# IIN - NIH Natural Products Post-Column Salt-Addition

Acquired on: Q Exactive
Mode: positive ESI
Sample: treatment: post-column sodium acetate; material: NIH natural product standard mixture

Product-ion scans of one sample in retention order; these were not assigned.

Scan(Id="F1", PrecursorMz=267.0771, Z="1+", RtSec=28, mz_array=[144.9470, 176.0554, 178.9655, 188.9368, 203.0788, 204.9646, 206.9462, 206.9622, 267.0770], intensity_array=[22, 5, 3, 8, 58, 8, 4, 15, 100])

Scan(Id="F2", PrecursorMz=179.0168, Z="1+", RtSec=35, mz_array=[101.0030, 107.9975, 116.0050, 117.0028, 147.0045], intensity_array=[100, 4, 15, 18, 6])

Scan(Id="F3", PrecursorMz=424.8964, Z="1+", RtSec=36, mz_array=[90.9765, 220.9343, 288.9215], intensity_array=[100, 82, 51])

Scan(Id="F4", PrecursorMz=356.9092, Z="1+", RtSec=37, mz_array=[90.9765, 220.9343, 288.9214], intensity_array=[100, 83, 40])

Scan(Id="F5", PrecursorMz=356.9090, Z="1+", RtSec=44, mz_array=[90.9765, 220.9344, 288.9216], intensity_array=[100, 82, 32])

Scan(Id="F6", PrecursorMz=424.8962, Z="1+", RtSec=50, mz_array=[90.9765, 220.9344, 288.9218], intensity_array=[100, 92, 55])

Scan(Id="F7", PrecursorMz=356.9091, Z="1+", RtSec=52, mz_array=[90.9765, 220.9343, 288.9215], intensity_array=[100, 84, 33])

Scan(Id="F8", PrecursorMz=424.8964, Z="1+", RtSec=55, mz_array=[90.9766, 220.9344, 288.9218], intensity_array=[100, 81, 53])

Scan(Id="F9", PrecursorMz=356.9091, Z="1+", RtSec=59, mz_array=[90.9766, 220.9342, 288.9216], intensity_array=[100, 75, 39])

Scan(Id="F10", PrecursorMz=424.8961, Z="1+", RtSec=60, mz_array=[90.9765, 220.9344, 288.9217], intensity_array=[100, 76, 58])

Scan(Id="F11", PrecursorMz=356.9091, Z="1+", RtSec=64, mz_array=[90.9765, 220.9343, 288.9214], intensity_array=[100, 78, 38])

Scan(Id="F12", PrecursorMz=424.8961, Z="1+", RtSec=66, mz_array=[90.9765, 220.9343, 288.9214], intensity_array=[100, 80, 51])

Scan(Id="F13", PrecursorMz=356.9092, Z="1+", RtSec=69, mz_array=[90.9765, 220.9343, 288.9215], intensity_array=[100, 79, 37])

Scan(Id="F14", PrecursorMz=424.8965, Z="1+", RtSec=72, mz_array=[90.9766, 220.9343, 288.9215], intensity_array=[100, 84, 48])

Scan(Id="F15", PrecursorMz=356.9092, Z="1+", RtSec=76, mz_array=[90.9765, 220.9342, 288.9213], intensity_array=[100, 83, 37])

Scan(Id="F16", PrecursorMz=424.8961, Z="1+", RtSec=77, mz_array=[90.9765, 220.9342, 288.9218], intensity_array=[100, 86, 52])

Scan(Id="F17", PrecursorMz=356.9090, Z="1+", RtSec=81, mz_array=[90.9765, 220.9344, 288.9215], intensity_array=[100, 81, 34])

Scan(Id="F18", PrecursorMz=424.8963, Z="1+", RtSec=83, mz_array=[90.9765, 220.9344, 288.9216], intensity_array=[100, 92, 55])

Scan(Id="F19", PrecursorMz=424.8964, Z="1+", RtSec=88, mz_array=[90.9765, 220.9343, 288.9217], intensity_array=[100, 91, 59])

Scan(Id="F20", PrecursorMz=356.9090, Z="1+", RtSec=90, mz_array=[90.9765, 220.9343, 288.9215], intensity_array=[100, 79, 38])

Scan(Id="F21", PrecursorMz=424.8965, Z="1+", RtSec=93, mz_array=[90.9765, 220.9344, 288.9213], intensity_array=[100, 75, 49])

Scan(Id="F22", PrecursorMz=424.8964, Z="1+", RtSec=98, mz_array=[90.9765, 220.9342, 288.9218], intensity_array=[100, 85, 50])

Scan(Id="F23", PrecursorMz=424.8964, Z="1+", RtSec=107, mz_array=[90.9766, 158.9640, 220.9343, 288.9217], intensity_array=[100, 5, 85, 53])

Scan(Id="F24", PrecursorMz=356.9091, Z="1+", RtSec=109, mz_array=[90.9765, 220.9343, 288.9215], intensity_array=[100, 81, 30])

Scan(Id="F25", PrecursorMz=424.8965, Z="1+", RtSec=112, mz_array=[90.9765, 220.9342, 288.9214], intensity_array=[100, 81, 45])

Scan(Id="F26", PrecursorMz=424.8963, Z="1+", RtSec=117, mz_array=[90.9765, 123.0439, 140.0433, 220.9343, 288.9215], intensity_array=[100, 4, 5, 82, 46])

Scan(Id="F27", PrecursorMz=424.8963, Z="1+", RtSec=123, mz_array=[90.9765, 220.9343, 288.9212], intensity_array=[100, 76, 51])

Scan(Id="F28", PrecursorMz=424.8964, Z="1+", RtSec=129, mz_array=[90.9765, 220.9343, 288.9215], intensity_array=[100, 78, 42])

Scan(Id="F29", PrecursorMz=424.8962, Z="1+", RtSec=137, mz_array=[90.9765, 220.9343, 288.9215], intensity_array=[100, 97, 55])

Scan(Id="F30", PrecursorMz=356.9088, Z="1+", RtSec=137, mz_array=[90.9765, 220.9344, 288.9214], intensity_array=[100, 85, 36])

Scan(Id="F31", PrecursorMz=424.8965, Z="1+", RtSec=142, mz_array=[90.9765, 220.9342, 288.9217], intensity_array=[100, 83, 50])

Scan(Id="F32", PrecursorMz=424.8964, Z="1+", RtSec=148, mz_array=[90.9765, 220.9343, 288.9218], intensity_array=[100, 78, 47])

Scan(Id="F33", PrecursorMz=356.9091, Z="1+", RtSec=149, mz_array=[90.9765, 220.9341, 288.9214], intensity_array=[100, 93, 38])

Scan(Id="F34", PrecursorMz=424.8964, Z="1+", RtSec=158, mz_array=[90.9765, 220.9126, 220.9343, 288.9211], intensity_array=[100, 4, 88, 51])

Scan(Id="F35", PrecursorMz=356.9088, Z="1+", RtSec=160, mz_array=[90.9765, 195.0650, 220.9343, 288.9213], intensity_array=[100, 14, 78, 39])

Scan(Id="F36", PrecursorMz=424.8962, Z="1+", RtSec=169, mz_array=[90.9765, 220.9344, 288.9215], intensity_array=[100, 91, 53])

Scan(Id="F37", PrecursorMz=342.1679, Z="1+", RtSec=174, mz_array=[144.0806, 145.0839, 198.1113, 199.1149, 237.0908, 265.0855, 282.0882, 297.1117, 299.1276, 342.1671], intensity_array=[7, 6, 2, 3, 7, 38, 9, 55, 8, 100])

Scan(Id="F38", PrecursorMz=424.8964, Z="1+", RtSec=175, mz_array=[90.9766, 220.9343, 288.9213, 357.1469], intensity_array=[100, 92, 54, 4])

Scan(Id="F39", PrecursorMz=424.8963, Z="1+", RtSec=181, mz_array=[90.9765, 220.9343, 288.9212], intensity_array=[100, 87, 47])

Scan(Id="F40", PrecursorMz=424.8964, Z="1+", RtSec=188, mz_array=[90.9765, 220.9344, 288.9215], intensity_array=[100, 93, 47])

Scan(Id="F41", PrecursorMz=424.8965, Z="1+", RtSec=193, mz_array=[90.9765, 220.9344, 288.9217, 357.1461], intensity_array=[100, 80, 49, 4])

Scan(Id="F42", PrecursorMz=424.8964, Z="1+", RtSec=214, mz_array=[90.9765, 220.9343, 288.9215, 357.1498], intensity_array=[100, 78, 62, 5])

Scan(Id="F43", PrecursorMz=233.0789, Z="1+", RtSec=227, mz_array=[82.0224, 150.9503, 164.9204, 177.0543, 181.1996, 187.0772, 189.0909, 205.0501, 233.0787], intensity_array=[2, 3, 23, 5, 3, 3, 4, 13, 100])

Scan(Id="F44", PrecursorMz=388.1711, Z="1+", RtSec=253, mz_array=[103.0130, 118.0239, 132.0400, 147.0027, 166.0835, 172.0709, 188.0656, 206.0764, 216.0598, 228.0971, 246.1087, 264.1566, 286.1395, 388.1694], intensity_array=[56, 5, 5, 100, 5, 10, 43, 5, 5, 18, 5, 61, 5, 10])

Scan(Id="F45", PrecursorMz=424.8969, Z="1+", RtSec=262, mz_array=[90.9766, 220.9344, 288.9218, 357.1462], intensity_array=[100, 88, 54, 5])

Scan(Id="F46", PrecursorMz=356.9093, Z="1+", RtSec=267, mz_array=[90.9766, 193.1047, 220.9344, 270.0869, 288.9218], intensity_array=[100, 5, 81, 9, 36])

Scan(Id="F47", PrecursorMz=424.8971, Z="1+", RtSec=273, mz_array=[90.9766, 220.9345, 288.9218], intensity_array=[100, 84, 51])

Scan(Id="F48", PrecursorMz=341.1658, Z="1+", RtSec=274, mz_array=[137.0595, 187.0751, 240.1125, 263.1062, 270.0881, 271.0963, 291.1010, 296.1389, 323.1273, 324.1338, 341.1638], intensity_array=[13, 7, 5, 5, 9, 7, 12, 100, 9, 61, 10])

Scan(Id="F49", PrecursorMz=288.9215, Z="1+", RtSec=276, mz_array=[90.9765, 153.0179, 220.9343], intensity_array=[100, 18, 36])

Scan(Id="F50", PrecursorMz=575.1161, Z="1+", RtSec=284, mz_array=[235.0576, 246.2064, 371.1622, 504.2719, 531.1249, 575.1141], intensity_array=[8, 6, 10, 7, 100, 45])

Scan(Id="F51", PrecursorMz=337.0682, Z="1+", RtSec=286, mz_array=[275.1624, 281.1261, 337.0682], intensity_array=[17, 9, 100])

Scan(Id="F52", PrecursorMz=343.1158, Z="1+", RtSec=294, mz_array=[82.9756, 209.0599, 211.0759, 237.0548, 255.0656, 261.0911, 263.1053, 265.0846, 271.0745, 279.1021, 289.0853, 297.1116, 307.0964, 325.1064, 343.1152], intensity_array=[1, 2, 1, 2, 3, 4, 1, 1, 4, 4, 18, 3, 13, 14, 100])

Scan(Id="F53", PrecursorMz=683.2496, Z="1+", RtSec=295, mz_array=[104.9922, 165.0131, 295.1277, 309.1424, 311.1225, 312.1307, 337.1387, 397.1591, 457.1813, 474.1841, 475.1899, 600.2191, 615.2610, 637.2439], intensity_array=[18, 6, 22, 4, 100, 11, 5, 5, 21, 14, 5, 4, 13, 60])

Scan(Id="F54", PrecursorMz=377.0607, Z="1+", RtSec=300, mz_array=[151.0129, 169.0234, 195.0025, 227.0286, 359.0511], intensity_array=[15, 50, 100, 31, 9])

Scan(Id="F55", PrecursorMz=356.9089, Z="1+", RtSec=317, mz_array=[90.9765, 220.9126, 220.9343, 288.9212, 339.0770], intensity_array=[100, 4, 82, 38, 4])

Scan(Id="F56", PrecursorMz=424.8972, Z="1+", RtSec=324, mz_array=[90.9765, 220.9344, 288.9215, 384.0768], intensity_array=[100, 83, 59, 16])

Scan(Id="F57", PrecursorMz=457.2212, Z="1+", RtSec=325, mz_array=[150.0651, 177.0519, 219.0626, 220.0703, 221.0780, 261.1461, 379.1734, 457.2233], intensity_array=[5, 43, 46, 100, 4, 6, 6, 94])

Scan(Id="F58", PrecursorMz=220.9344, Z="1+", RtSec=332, mz_array=[90.9765, 119.0856, 147.1166, 166.0281, 175.0331, 203.1795], intensity_array=[100, 5, 6, 10, 22, 8])

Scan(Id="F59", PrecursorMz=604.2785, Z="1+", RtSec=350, mz_array=[162.0496, 172.0342, 234.0710, 244.0917, 262.1026, 343.1236, 365.2028, 415.1823, 433.1918, 604.2791], intensity_array=[3, 9, 61, 9, 9, 16, 3, 4, 31, 100])

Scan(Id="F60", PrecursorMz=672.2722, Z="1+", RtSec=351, mz_array=[89.0597, 172.0343, 234.0709, 244.0915, 256.0518, 262.1004, 274.0621, 343.1243, 383.1099, 433.1918, 455.1724, 604.2803], intensity_array=[6, 5, 45, 4, 5, 7, 7, 10, 4, 25, 16, 100])

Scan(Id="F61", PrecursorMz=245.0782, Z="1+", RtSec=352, mz_array=[84.9597, 102.9700, 162.9735, 180.9838, 198.9947, 203.9996, 245.0781], intensity_array=[49, 6, 37, 100, 11, 9, 58])

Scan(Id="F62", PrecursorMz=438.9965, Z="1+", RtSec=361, mz_array=[90.9766, 257.0923, 301.7689, 327.9951, 335.0320, 357.1489, 371.1624, 385.0082, 392.9891, 411.6540, 417.9715, 438.9952], intensity_array=[3, 4, 3, 4, 5, 5, 32, 5, 12, 4, 3, 100])

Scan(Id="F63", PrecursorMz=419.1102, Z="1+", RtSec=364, mz_array=[90.9765, 165.0544, 187.0367, 199.8849, 211.0361, 213.1140, 215.0696, 220.9336, 255.0629, 282.9042, 300.9142, 341.9864, 342.9962, 357.0114, 368.9733, 382.2941, 419.1096], intensity_array=[13, 27, 7, 3, 12, 3, 4, 5, 16, 4, 4, 25, 5, 8, 13, 3, 100])
